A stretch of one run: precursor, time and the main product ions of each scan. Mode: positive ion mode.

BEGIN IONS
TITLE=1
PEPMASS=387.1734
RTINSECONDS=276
78.0118 3
79.0221 3
83.0192 3
96.0235 4
99.9610 2
105.0425 100
106.0476 10
111.0175 7
119.0238 6
121.0376 20
122.0411 4
129.0280 10
147.0445 3
179.0017 3
240.8752 3
244.9222 3
254.2248 3
267.1069 3
276.8827 6
289.1097 2
294.8932 4
358.0537 3
END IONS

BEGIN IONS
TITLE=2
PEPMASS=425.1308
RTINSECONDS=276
99.9588 7
110.9849 8
121.0825 8
136.8934 8
140.0464 13
149.9867 8
156.9993 15
163.9016 11
171.0985 12
197.0602 8
199.9942 8
214.9256 8
214.9520 7
289.0431 8
322.2612 8
339.9188 8
348.0993 7
354.8549 9
385.8401 9
395.9769 7
423.1891 9
425.1318 100
END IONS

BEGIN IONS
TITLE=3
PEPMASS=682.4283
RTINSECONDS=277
178.9865 10
223.0107 8
258.8748 9
274.0108 9
278.8364 11
328.9743 8
370.4554 8
409.1575 100
410.1612 22
419.9813 7
473.2652 8
505.8455 7
508.9986 9
534.8281 8
561.5633 9
582.6978 8
586.9521 9
588.5275 10
602.8328 8
620.9790 10
626.4730 8
642.0138 8
END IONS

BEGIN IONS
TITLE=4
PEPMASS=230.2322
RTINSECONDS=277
76.8992 9
84.9293 8
104.0449 11
130.9758 13
141.9718 7
149.9147 14
158.0530 15
164.8926 12
171.0828 9
190.9246 10
196.9900 7
204.8695 8
213.0634 8
213.2183 13
222.9669 15
224.9292 13
230.2319 100
END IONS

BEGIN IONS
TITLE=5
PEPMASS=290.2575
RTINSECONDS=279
111.8678 8
123.0137 7
138.0454 5
155.0847 10
160.9017 9
167.0858 10
176.9764 8
178.0249 11
194.9017 7
201.8368 7
204.9034 8
212.9920 7
224.8767 9
227.9552 10
242.2324 16
246.8943 9
249.0224 11
250.9093 7
272.2372 7
273.9425 12
280.9715 10
290.2550 100
END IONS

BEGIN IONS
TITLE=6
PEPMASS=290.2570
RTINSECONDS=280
88.0469 9
95.0186 9
122.0566 11
124.9772 7
167.0010 9
192.8819 9
193.0293 11
206.0658 10
209.8777 16
224.8802 8
226.9461 14
229.0716 5
242.2329 35
243.9309 17
244.8675 10
248.8028 12
250.0450 10
252.8490 9
253.9948 9
255.0889 10
267.9322 7
290.2537 100
END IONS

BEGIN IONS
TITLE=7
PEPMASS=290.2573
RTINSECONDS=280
90.9457 7
123.0431 8
125.0064 6
138.9801 7
142.9248 6
156.0669 10
158.9083 8
164.8502 8
168.9604 11
178.9474 9
186.9324 10
196.8346 9
211.1330 8
228.2128 7
242.2351 29
242.8994 7
243.9564 8
254.1205 6
254.9857 8
259.0229 8
260.9284 7
290.2585 100
END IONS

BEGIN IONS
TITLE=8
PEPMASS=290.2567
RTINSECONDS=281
88.0464 5
100.0474 4
116.0433 6
122.0554 8
138.9843 5
150.1114 4
180.8620 4
187.1293 4
188.9105 5
191.1062 8
196.8421 5
206.8723 4
213.0661 5
228.8963 6
232.9263 4
242.2306 24
249.0932 6
256.0778 6
264.2548 7
280.0175 5
284.9084 5
290.2573 100
END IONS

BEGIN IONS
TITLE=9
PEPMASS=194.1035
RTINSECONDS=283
81.9936 28
84.9292 14
85.0327 30
110.9304 22
114.0546 30
128.9608 23
133.9051 19
134.9172 26
135.0202 100
135.0563 44
137.0376 32
137.0732 14
139.0541 17
148.8969 18
151.1246 23
152.9928 20
153.9322 32
155.0186 25
164.9657 19
176.9906 23
185.0309 22
END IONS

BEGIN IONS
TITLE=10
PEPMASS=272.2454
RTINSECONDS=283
130.9765 25
135.0569 26
138.9812 32
141.9640 36
169.0665 29
175.0073 25
186.0693 28
188.9017 28
213.1120 24
219.9200 35
226.0887 28
229.9366 27
231.0328 27
232.9117 24
239.0745 28
245.0474 27
251.0048 27
251.9681 28
253.9296 24
253.9962 28
254.2348 93
272.2459 100
END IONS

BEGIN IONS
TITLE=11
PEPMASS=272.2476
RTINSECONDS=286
86.0283 44
138.9882 50
148.0636 31
151.0516 28
160.0567 38
171.0787 40
174.8740 35
190.9331 32
196.0863 47
199.0706 35
204.9786 42
206.9067 40
229.0633 57
232.0828 29
233.0947 42
248.9098 42
249.9352 29
253.1658 36
254.2052 42
254.2316 100
254.8656 31
272.2481 84
END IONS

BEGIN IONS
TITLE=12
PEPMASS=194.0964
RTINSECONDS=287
99.9569 10
112.9271 5
112.9642 6
117.9718 8
130.9828 7
133.9006 8
133.9451 6
135.0195 28
137.0337 7
137.0727 8
147.0962 6
150.8462 7
152.9834 11
154.9416 6
158.9705 4
170.9365 7
194.0991 100
END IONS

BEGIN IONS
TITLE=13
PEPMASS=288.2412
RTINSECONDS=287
88.0463 50
89.0503 4
93.0398 5
106.0587 15
174.9877 4
189.0044 5
202.0043 7
213.0240 5
220.9082 5
222.8869 11
227.1288 4
227.1866 23
231.0343 5
240.8884 5
242.2322 4
265.0537 3
269.8906 4
269.9183 5
272.8835 4
273.8774 4
279.0244 5
288.2432 100
END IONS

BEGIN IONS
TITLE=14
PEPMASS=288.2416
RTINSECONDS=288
81.0396 2
88.0446 36
106.0584 9
130.9765 3
158.9784 2
173.9904 3
187.0011 3
188.8985 2
206.0041 2
213.0435 3
224.0809 2
227.1847 28
227.9133 2
228.1864 2
241.0040 3
242.9075 2
251.1858 2
253.0595 3
259.1329 2
284.9168 3
286.0148 3
288.2412 100
END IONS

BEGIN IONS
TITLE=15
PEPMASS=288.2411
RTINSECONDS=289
85.0334 2
88.0453 31
90.9492 3
95.0581 2
106.0575 9
109.0755 3
136.0186 3
175.9577 2
204.8662 3
206.8617 2
213.1319 2
214.8373 2
220.9239 3
227.1843 23
228.1865 7
235.9057 2
246.0419 2
252.1807 2
263.9157 3
267.8664 2
273.1729 3
288.2406 100
END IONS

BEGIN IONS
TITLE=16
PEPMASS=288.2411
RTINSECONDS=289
88.0456 41
89.0466 2
102.0244 2
106.0578 9
116.0443 2
124.0963 3
130.9833 2
131.0073 3
175.0894 2
211.0492 2
224.0964 3
226.9745 2
227.1861 22
227.8595 2
228.1918 8
242.8832 2
245.9506 2
263.8987 2
274.9705 2
281.9401 2
286.0508 3
288.2409 100
END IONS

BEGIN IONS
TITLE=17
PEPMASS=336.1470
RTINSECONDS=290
82.0435 6
96.0578 6
105.0166 7
111.0927 7
123.0914 10
124.0871 12
132.8616 8
136.0284 95
137.0320 13
138.0275 28
151.0533 7
190.8346 7
232.9435 7
242.1219 26
248.8821 7
249.9647 6
272.0235 12
278.1057 10
280.9232 7
293.9394 8
312.9102 8
336.1509 100
END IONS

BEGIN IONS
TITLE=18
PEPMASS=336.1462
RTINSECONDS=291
80.9201 10
124.0843 20
136.0292 54
138.0263 40
147.0891 10
162.0448 9
176.9845 9
198.8973 9
233.1424 11
242.1263 19
244.0320 12
260.8571 12
285.8983 11
290.9294 19
293.8690 13
300.9786 9
313.9021 10
313.9553 12
330.9087 12
332.9083 11
332.9679 9
336.1501 100
END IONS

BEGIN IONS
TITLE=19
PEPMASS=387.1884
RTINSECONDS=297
83.0190 9
119.0254 7
135.9648 8
159.0983 7
173.0448 10
174.9964 41
191.1226 10
223.9373 8
242.9724 9
249.0954 8
262.9823 9
265.8502 9
268.0783 9
270.9412 9
313.1083 8
320.9977 8
331.1198 58
335.9418 8
353.1855 9
366.9622 8
385.2636 23
387.1871 100
END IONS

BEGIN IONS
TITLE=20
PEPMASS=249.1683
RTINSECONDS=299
105.0348 6
118.9911 6
127.8634 6
132.9511 6
134.9203 6
138.9820 6
146.9777 7
148.0616 6
168.9521 12
190.0725 7
190.9184 7
190.9448 7
192.9486 7
195.9362 7
201.0189 6
204.0847 6
207.9084 9
215.0463 7
224.9153 7
235.9910 7
237.0908 7
249.1682 100
END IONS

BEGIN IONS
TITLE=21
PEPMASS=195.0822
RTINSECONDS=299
84.9281 14
107.0196 33
111.0901 15
112.9620 10
122.0054 11
135.0197 43
135.0566 10
147.0261 12
149.0025 10
149.0364 21
154.9741 15
161.1071 7
167.0531 100
171.9684 12
176.0409 9
185.0199 12
189.0105 10
END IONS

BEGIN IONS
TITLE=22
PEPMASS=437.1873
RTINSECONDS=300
97.0363 9
99.9577 10
136.8938 11
200.8461 11
204.9047 10
224.0536 10
239.0479 11
256.2860 11
266.0958 10
269.0351 11
276.1003 11
278.0889 9
296.8871 13
330.9042 10
338.8198 11
359.9651 12
377.0996 11
383.1566 10
383.1857 15
390.9229 13
428.1743 22
437.1878 100
END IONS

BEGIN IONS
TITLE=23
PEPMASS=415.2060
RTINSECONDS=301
91.0261 2
111.0171 2
119.0590 100
120.0630 15
130.0325 2
135.0554 13
151.0538 2
152.8711 2
159.0150 2
171.0145 2
175.8066 1
181.0795 1
184.9896 2
200.9896 1
224.8251 1
232.9478 1
255.0740 1
267.1184 3
393.0809 2
394.9974 1
413.2629 2
415.2017 5
END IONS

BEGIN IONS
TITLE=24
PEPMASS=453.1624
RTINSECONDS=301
125.0693 5
138.9955 6
164.9024 7
165.0171 5
212.0034 5
245.0460 6
256.8515 4
302.0199 6
332.8006 5
341.2382 7
350.8485 6
352.8702 5
359.1885 5
371.8650 5
385.1627 7
392.4797 8
399.8605 6
418.9600 9
430.7793 8
447.1863 5
451.2014 7
453.1606 100
END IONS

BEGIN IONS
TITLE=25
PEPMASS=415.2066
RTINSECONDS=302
91.0098 4
115.0359 2
119.0595 100
120.0619 11
133.0416 3
135.0566 15
136.0606 4
147.0404 2
190.8306 2
232.9183 2
241.0343 3
250.1432 2
281.1247 6
291.0394 3
305.8578 2
320.2154 3
324.8950 2
335.9565 4
362.8979 3
362.9222 2
413.1676 3
415.2082 9
END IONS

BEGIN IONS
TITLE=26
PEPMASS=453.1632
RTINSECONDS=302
124.9665 8
131.0152 13
179.0543 12
184.9210 9
194.9389 8
206.9063 9
212.9736 9
268.2468 10
277.2051 9
291.1060 8
318.9054 11
342.8903 8
354.8743 9
381.9154 15
389.1120 9
393.8652 11
408.9891 9
417.6676 10
421.9668 13
435.9464 9
451.2890 9
453.1628 100
END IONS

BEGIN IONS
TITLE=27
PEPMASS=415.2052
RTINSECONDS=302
91.0225 5
119.0590 100
120.0632 16
135.0561 17
176.9847 4
222.9549 4
231.8582 4
237.0950 6
261.9584 4
267.8842 4
281.1276 4
297.1228 5
324.8859 4
340.8089 4
344.0140 4
353.9640 4
363.1856 4
384.0162 5
389.8892 4
390.8854 4
413.3003 6
415.2048 9
END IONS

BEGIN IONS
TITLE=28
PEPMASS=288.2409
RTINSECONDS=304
83.0595 1
88.0456 38
95.0569 2
106.0583 100
107.0620 4
108.0612 1
227.1850 23
228.1881 4
270.2276 6
271.2303 1
288.2415 88
END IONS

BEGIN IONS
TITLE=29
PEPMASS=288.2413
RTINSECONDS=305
88.0458 32
95.0568 3
106.0585 100
107.0611 2
220.9191 1
227.0874 1
227.1844 20
228.1869 4
243.9585 1
270.2324 3
288.2402 71
END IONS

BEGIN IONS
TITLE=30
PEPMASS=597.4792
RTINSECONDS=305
209.0667 8
211.0547 9
232.8826 9
239.1110 10
261.0407 10
309.1258 14
309.1662 11
310.2240 100
311.0920 10
311.1388 13
311.2212 26
312.2343 20
314.0631 12
321.8950 8
330.1208 10
420.9528 10
458.1584 10
462.9654 8
494.3615 8
514.2041 9
551.9930 10
554.0552 8
END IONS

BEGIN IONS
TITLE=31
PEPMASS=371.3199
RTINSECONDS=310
94.9843 32
100.9442 23
111.0529 29
138.9799 21
161.0714 21
172.9185 23
189.9238 24
201.0407 26
203.8934 25
206.8096 28
226.1064 31
268.2545 100
269.2500 57
277.9843 28
288.9721 24
309.0193 25
309.1017 23
345.4174 23
348.9922 55
349.1580 23
352.3163 22
371.3215 24
END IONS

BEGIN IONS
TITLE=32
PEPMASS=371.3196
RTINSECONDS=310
76.9751 18
121.0363 13
174.8947 14
183.0125 20
191.0078 13
193.1054 16
219.9380 13
238.9476 12
239.1244 14
241.9666 17
251.9404 13
258.9568 16
268.2509 100
271.9052 16
283.9450 17
294.7633 12
297.8039 14
297.9683 15
308.9199 24
311.1077 12
321.9933 16
336.2402 19
END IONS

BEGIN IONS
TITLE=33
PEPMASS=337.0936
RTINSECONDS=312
137.0277 8
143.0098 9
152.8709 11
175.9973 13
176.0526 8
182.9512 9
213.8687 9
221.9106 10
234.9173 8
256.0821 9
277.8078 10
291.9091 11
300.8842 10
301.0834 8
306.8683 9
314.9864 12
317.9440 8
319.2087 9
334.9764 9
335.1994 12
335.3032 10
337.0960 100
END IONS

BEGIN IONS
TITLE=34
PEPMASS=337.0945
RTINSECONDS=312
80.9174 6
84.9297 6
93.0380 8
99.0120 6
111.0126 8
113.0825 7
125.0700 8
133.0411 6
144.9594 6
165.0360 6
198.8925 10
208.0272 6
218.9944 6
248.9505 6
263.9054 10
312.8918 6
312.9148 7
314.0491 6
318.3305 8
335.1730 6
335.2127 18
337.0967 100
END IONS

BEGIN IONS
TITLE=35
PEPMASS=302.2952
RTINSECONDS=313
88.0485 7
137.0027 6
139.0513 10
164.9014 8
165.0044 9
182.9414 7
204.9138 6
206.9364 8
207.0429 9
208.9700 8
209.9723 8
215.9319 8
217.1056 6
218.9633 7
240.2165 7
254.9255 5
273.9301 8
275.0344 6
279.0631 15
280.0830 11
294.9226 8
302.2924 100
END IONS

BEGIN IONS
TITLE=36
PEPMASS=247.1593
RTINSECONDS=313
83.0318 10
84.9298 20
124.0610 100
125.0666 12
130.9750 11
140.0065 8
184.9692 9
186.9713 8
188.0985 10
189.0930 8
191.0470 11
197.1350 8
199.0486 11
204.9837 9
206.1217 8
210.9734 10
221.1280 13
226.0837 10
227.0469 15
227.9752 8
234.8760 8
239.0998 11
END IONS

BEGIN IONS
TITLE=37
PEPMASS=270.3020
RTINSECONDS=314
85.0705 10
86.0298 11
99.0157 8
100.9179 10
123.0932 8
124.0041 10
130.9748 8
136.9324 9
158.9042 11
159.0892 9
167.0803 9
167.9579 10
168.9975 9
186.2005 11
188.8989 21
189.1041 9
201.9713 8
211.0567 12
227.0479 9
234.1814 8
239.0288 15
270.3015 100
END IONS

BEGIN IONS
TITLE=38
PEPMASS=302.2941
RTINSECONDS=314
81.0365 9
95.0289 8
97.0319 7
99.0174 9
102.0626 6
138.9761 7
166.9729 13
175.9629 6
210.8678 7
220.0159 7
220.8464 8
220.9439 7
229.1795 7
234.9042 7
243.9145 10
250.9404 8
252.8947 7
255.0002 9
259.2770 6
281.9760 9
284.2852 14
302.2949 100
END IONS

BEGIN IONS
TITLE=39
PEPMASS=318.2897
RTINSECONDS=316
101.9182 14
114.9811 13
115.0087 14
143.9731 15
169.9638 13
170.9353 16
181.0674 14
205.0305 12
208.9698 12
229.0098 14
237.0795 20
254.0731 14
258.9092 16
268.9915 12
278.9146 11
282.2764 16
284.9207 14
286.9011 12
299.0338 21
299.1789 11
314.9296 12
318.2908 100
END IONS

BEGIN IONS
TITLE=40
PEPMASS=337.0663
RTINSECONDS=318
144.9751 8
182.9931 11
212.8481 8
214.8096 9
223.0160 7
224.8927 8
244.9801 8
250.0005 10
251.8785 14
256.8681 8
257.0972 8
267.9035 8
277.8092 11
278.8400 10
293.1227 13
296.0997 9
318.2070 9
321.1319 9
331.9214 8
335.1106 7
335.2910 10
337.0645 100
END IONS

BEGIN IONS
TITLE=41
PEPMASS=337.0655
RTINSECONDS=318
99.9569 5
149.1088 5
154.0221 5
165.0293 5
168.9751 10
168.9991 6
177.0125 7
189.9142 5
211.0780 5
214.1255 5
248.8861 5
252.9626 5
257.9046 5
269.1104 5
271.1053 5
276.1561 5
294.7998 6
294.8459 7
312.8937 5
335.1773 11
335.2192 11
337.0652 100
END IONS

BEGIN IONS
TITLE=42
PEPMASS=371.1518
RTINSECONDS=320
159.9132 7
184.9241 6
222.0662 6
222.8591 6
228.8392 8
263.9503 8
271.9160 7
285.9372 6
294.1430 6
294.8354 8
298.9376 8
312.1107 7
315.1055 6
320.9684 7
328.6984 7
328.9889 8
331.0501 6
339.3690 6
339.9942 10
348.9896 14
369.1796 15
371.1565 100
END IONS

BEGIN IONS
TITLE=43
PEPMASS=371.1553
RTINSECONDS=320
114.9969 11
127.0872 10
129.0308 9
155.0146 10
157.0616 9
161.1124 10
169.9361 11
175.1251 9
179.1193 9
201.0249 11
214.9000 10
250.9252 11
274.9412 11
288.9127 11
302.7647 10
323.9957 13
335.9869 11
338.9919 13
344.8865 10
348.9945 12
369.1505 15
371.1557 100
END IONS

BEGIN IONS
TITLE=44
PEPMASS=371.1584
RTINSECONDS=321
131.0056 9
137.0359 11
138.9842 11
148.9796 8
163.0400 9
167.0099 9
173.8673 8
189.9203 9
204.0137 10
214.8565 11
248.9020 9
288.9684 12
290.2076 9
294.9734 9
312.9120 10
322.1110 11
332.8901 9
338.9817 9
339.9989 15
348.9997 12
369.1372 18
371.1552 100
END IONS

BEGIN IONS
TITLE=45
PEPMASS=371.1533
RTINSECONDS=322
88.9342 10
120.9535 10
123.0934 10
124.0153 10
133.0462 16
135.0158 12
139.0539 11
161.0367 10
163.0181 12
173.0955 10
223.8342 12
229.9041 18
268.2502 12
308.9781 14
309.8433 12
313.2551 11
316.8486 16
327.2836 13
337.0099 14
348.9927 51
362.9187 12
371.1554 100
END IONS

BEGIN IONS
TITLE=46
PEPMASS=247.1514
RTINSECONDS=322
84.9302 4
95.0588 4
107.0293 6
122.9848 7
124.0616 100
125.0687 16
150.9851 9
160.0590 8
188.9052 4
189.0971 4
200.9008 4
201.0385 3
203.1200 9
204.0339 5
205.1072 5
221.0789 8
225.9639 5
226.0201 4
227.0435 6
237.0120 7
240.8951 6
247.1485 24
END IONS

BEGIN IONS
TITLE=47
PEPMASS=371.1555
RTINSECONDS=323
107.0671 9
110.9803 7
129.0700 9
193.9050 7
201.0172 7
222.9169 7
238.9179 9
241.8544 7
247.9190 9
250.9221 7
258.9619 9
267.9242 9
286.1143 7
289.0135 9
291.9414 8
297.0535 8
306.9003 7
310.9312 8
330.3522 7
337.9944 10
347.0268 15
371.1531 100
END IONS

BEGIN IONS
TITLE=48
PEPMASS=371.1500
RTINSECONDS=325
80.9172 8
99.9572 8
135.0591 8
160.9612 8
171.9444 12
191.0632 10
222.9636 8
242.9378 10
307.7495 12
308.8500 9
328.1959 8
328.6508 8
329.9130 8
331.1418 9
335.0550 8
337.3417 8
338.9973 11
349.0003 18
350.8405 8
357.9645 8
369.2674 17
371.1533 100
END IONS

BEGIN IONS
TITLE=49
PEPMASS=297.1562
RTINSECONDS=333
84.9273 9
97.0361 18
119.0226 11
123.0931 9
136.9668 9
145.0791 10
177.9832 12
179.0799 9
188.8912 10
198.9575 9
232.9095 17
240.9027 10
248.9528 13
258.8908 9
262.1620 9
271.9074 9
275.9230 9
276.9149 9
279.2244 10
283.0260 10
290.8876 10
297.1536 100
END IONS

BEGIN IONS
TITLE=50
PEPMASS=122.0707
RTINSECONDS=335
79.0252 3
81.9062 3
85.9074 2
92.0273 2
99.9198 2
109.9187 2
111.9387 2
113.9361 21
122.0703 100
END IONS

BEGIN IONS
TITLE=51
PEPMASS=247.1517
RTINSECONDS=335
81.0375 8
98.9531 6
124.0617 100
125.0620 10
147.0452 6
148.0857 5
156.0151 8
158.9692 5
161.9043 4
186.8075 7
205.9874 5
207.0621 8
219.9611 7
221.1334 9
222.8888 14
222.9923 6
225.8680 5
227.9727 6
228.9336 6
230.1211 8
247.1538 15
END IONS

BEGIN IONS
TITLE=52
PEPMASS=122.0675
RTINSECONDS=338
79.0227 3
97.9241 5
99.9212 8
105.0425 6
106.9864 5
112.9466 3
113.9359 8
115.9136 5
120.0559 4
122.0714 100
END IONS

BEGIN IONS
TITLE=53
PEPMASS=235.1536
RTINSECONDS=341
82.9137 7
97.9638 9
99.9600 8
117.9725 9
146.9711 10
156.9588 9
171.0116 7
179.0511 9
179.0834 16
185.0340 9
191.1203 12
192.9097 9
192.9329 8
194.9979 6
202.0824 8
202.1207 8
210.0707 9
210.9938 6
211.1113 11
211.9738 6
211.9878 7
235.1543 100
END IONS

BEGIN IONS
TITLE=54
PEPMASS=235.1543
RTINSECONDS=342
84.9261 5
99.9572 12
109.0428 6
117.9259 7
133.9498 6
179.0850 12
181.0922 5
188.9024 6
192.9440 6
193.8913 6
194.9221 7
196.0098 7
201.9610 11
210.9130 11
212.9344 8
214.0170 8
220.1267 9
228.9470 4
229.9787 7
230.9392 12
232.0661 4
235.1547 100
END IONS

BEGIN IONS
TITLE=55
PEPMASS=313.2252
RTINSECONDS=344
91.0243 8
101.0343 7
109.0789 7
112.8973 9
121.0747 7
140.8907 7
202.8824 8
208.8370 4
220.0229 8
230.8328 6
236.1926 5
247.1053 7
251.0220 5
254.1291 8
270.9023 6
273.1142 8
282.7874 11
288.9212 9
309.3563 6
313.2256 100
END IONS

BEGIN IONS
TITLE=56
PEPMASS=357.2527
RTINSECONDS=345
97.0341 6
113.0320 3
125.1121 4
132.9582 4
140.0947 3
146.9117 3
151.0865 3
160.0254 5
166.0789 4
167.0013 4
181.0714 3
187.0448 5
193.9945 4
201.9208 3
202.9302 4
303.1145 3
321.1916 3
327.1696 10
328.1206 4
334.9846 4
335.1407 3
357.2543 100
END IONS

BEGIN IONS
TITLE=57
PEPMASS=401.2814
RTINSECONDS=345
123.0547 5
133.9438 8
169.0602 5
193.0681 7
206.9987 6
224.9235 5
229.9040 5
234.9184 5
299.1532 6
301.0939 5
323.9818 5
337.1800 5
347.9765 5
349.9899 6
357.9980 5
360.0474 7
363.8103 5
366.9912 11
369.0018 8
369.8631 5
377.9854 6
401.2804 100
END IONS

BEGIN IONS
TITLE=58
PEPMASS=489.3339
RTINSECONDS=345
130.8627 5
176.9859 14
192.9803 5
208.9498 5
223.9637 6
246.0462 5
286.0044 5
300.7815 5
342.7451 6
343.0232 7
365.1477 7
367.1378 7
382.3284 5
405.1579 5
419.1667 19
434.7871 6
437.1808 6
437.5092 6
442.2366 5
445.8544 5
487.7523 5
489.3344 100
END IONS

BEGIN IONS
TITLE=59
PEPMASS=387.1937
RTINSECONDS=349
130.9764 10
142.8950 9
146.9313 11
151.0544 13
156.9653 9
172.8796 10
185.1345 10
211.0483 15
234.8511 9
265.1998 12
300.8465 9
327.1665 22
331.0426 16
338.8415 12
340.8078 13
343.9937 11
354.4095 11
355.2147 12
359.8321 11
364.0425 10
385.1709 17
387.1891 100
END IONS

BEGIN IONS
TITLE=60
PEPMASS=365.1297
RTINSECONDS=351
109.0743 6
117.9740 5
157.0844 6
166.8833 6
169.0314 6
170.8968 5
181.1100 5
209.0629 10
235.1858 6
242.1891 5
246.1131 5
258.0980 6
274.9233 5
296.8968 7
303.9337 5
307.9175 5
318.0287 7
333.0199 8
339.0479 8
355.8769 5
363.1434 7
365.1294 100
END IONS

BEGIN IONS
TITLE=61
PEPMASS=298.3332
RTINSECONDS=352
80.9138 9
124.0383 9
124.0556 10
125.0693 9
140.8938 7
148.8725 9
148.9896 9
163.1283 11
175.0100 9
176.9868 7
195.0976 12
210.0656 11
216.9058 10
220.8334 7
224.9915 8
232.9106 7
240.0824 9
248.9685 9
255.0813 9
266.0121 9
285.0797 9
298.3353 100
END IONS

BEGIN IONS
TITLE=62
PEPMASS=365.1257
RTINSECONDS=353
83.0529 5
109.0726 5
127.0248 5
130.9779 9
158.9464 5
249.1688 6
277.0362 6
294.1268 6
303.9427 6
309.1477 5
309.3846 5
320.0479 7
322.0485 6
326.8806 5
329.0136 6
330.9319 5
332.7941 5
349.2036 5
363.1195 5
363.2079 5
363.2791 8
365.1277 100
END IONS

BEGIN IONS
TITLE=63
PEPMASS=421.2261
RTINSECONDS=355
84.9275 5
90.9472 5
123.0190 5
177.0622 5
221.0676 4
257.2184 5
266.9662 5
290.2077 5
296.9284 5
321.0963 5
321.1312 17
334.8086 5
340.7954 6
341.2733 6
361.8755 5
370.9013 5
377.0071 5
377.0565 6
379.0082 6
417.1809 5
419.1823 6
421.2234 100
END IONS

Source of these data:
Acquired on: maXis
Run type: blank
Data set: 20200205 FecalKit LCMS Evaluation
